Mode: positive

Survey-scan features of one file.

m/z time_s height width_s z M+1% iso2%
144.978 804 9.4e0 3 - - -
242.879 804 6.1e0 5 - - -
167.984 804 5.1e0 4 - - -
109.521 804 4.1e0 6 - - -
114.529 804 2.0e0 4 - - -
243.891 805 3.2e1 4 - - -
245.876 805 1.6e1 5 - - -
370.828 805 2.0e0 4 - - -
465.258 805 3.0e1 5 - - -
223.986 805 2.6e1 4 - - -
391.816 805 4.1e0 6 - - -
270.611 805 2.0e0 5 - - -
111.735 806 4.1e0 4 - - -
536.192 806 4.1e0 7 - - -
404.828 806 3.0e0 5 - - -
274.872 806 6.1e0 4 - - -
291.596 806 4.1e0 4 - - -
113.520 806 3.0e0 3 - - -
145.954 807 2.0e1 5 - - -
746.565 807 8.1e0 7 - - -
159.977 807 5.1e0 4 - - -
100.014 807 1.9e1 12 - - -
183.966 807 6.1e0 3 - - -
482.410 808 9.0e0 11 - - -
101.970 808 5.5e0 5 - - -
149.020 808 5.4e0 3 - - -
110.020 808 3.3e1 40 - - -
142.990 808 1.6e1 9 - - -
158.963 809 2.8e1 6 - - -
110.520 809 6.9e0 8 - - -
110.973 809 5.8e0 6 - - -
399.329 809 5.1e0 7 - - -
285.906 809 5.1e0 5 - - -
115.967 809 2.8e1 11 - - -
149.944 809 4.1e0 3 - - -
165.991 810 2.7e1 5 - - -
195.996 810 8.7e0 4 - - -
270.897 810 2.0e0 4 - - -
114.968 810 6.3e0 5 - - -
140.465 810 6.1e0 5 - - -
138.992 810 5.5e0 3 - - -
108.520 810 3.0e0 3 - - -
112.520 811 3.6e1 5 - - -
312.253 811 1.3e1 4 - - -
417.241 811 6.6e0 6 - - -
108.019 811 5.1e0 9 - - -
103.960 811 5.1e0 6 - - -
145.959 811 2.5e1 3 - - -
630.580 811 3.0e0 3 - - -
703.550 812 3.0e0 3 - - -
140.997 812 3.2e1 4 - - -
241.886 812 2.9e1 8 - - -
541.203 812 7.1e0 5 - - -
424.410 812 2.0e0 4 - - -
337.279 813 2.5e1 3 - - -
109.514 813 5.1e0 3 - - -
447.251 814 1.6e1 4 - - -
167.998 814 4.1e0 3 - - -
172.983 814 5.1e0 6 - - -
111.117 814 5.1e0 5 - - -
188.968 814 4.1e0 6 - - -
259.895 814 4.1e0 4 - - -
113.515 814 3.0e0 6 - - -
207.016 814 3.0e0 4 - - -
112.966 815 7.1e0 7 - - -
506.467 815 3.0e0 2 - - -
539.198 815 1.9e1 2 - - -
113.964 816 2.0e1 6 - - -
284.913 816 1.8e1 8 - - -
113.059 816 3.0e0 5 - - -
165.989 816 2.0e1 5 - - -
137.964 816 1.2e1 3 - - -
270.097 816 8.8e0 7 - - -
199.168 816 3.7e0 5 - - -
100.302 816 2.0e0 4 - - -
470.475 816 2.0e0 7 - - -
101.009 817 1.1e1 3 - - -
141.958 817 2.6e1 5 - - -
313.921 817 1.3e1 4 - - -
101.506 817 8.1e0 5 - - -
111.943 817 4.1e0 4 - - -
115.967 818 2.7e1 23 - - -
114.073 818 2.0e0 5 - - -
337.282 818 1.7e1 4 - - -
125.964 818 1.0e1 5 - - -
114.014 818 8.1e0 7 - - -
100.958 818 6.1e0 6 - - -
285.929 818 3.0e0 3 - - -
141.461 819 3.0e0 3 - - -
158.967 819 2.8e1 4 - - -
138.983 819 9.4e0 6 - - -
102.089 820 5.2e0 3 - - -
111.746 820 4.1e0 6 - - -
186.980 821 3.1e1 7 - - -
195.993 821 7.1e0 6 - - -
101.512 821 9.8e0 5 - - -
158.002 821 7.1e0 4 - - -
624.648 821 2.0e0 4 - - -
241.889 822 2.6e1 4 - - -
113.968 822 2.2e1 10 - - -
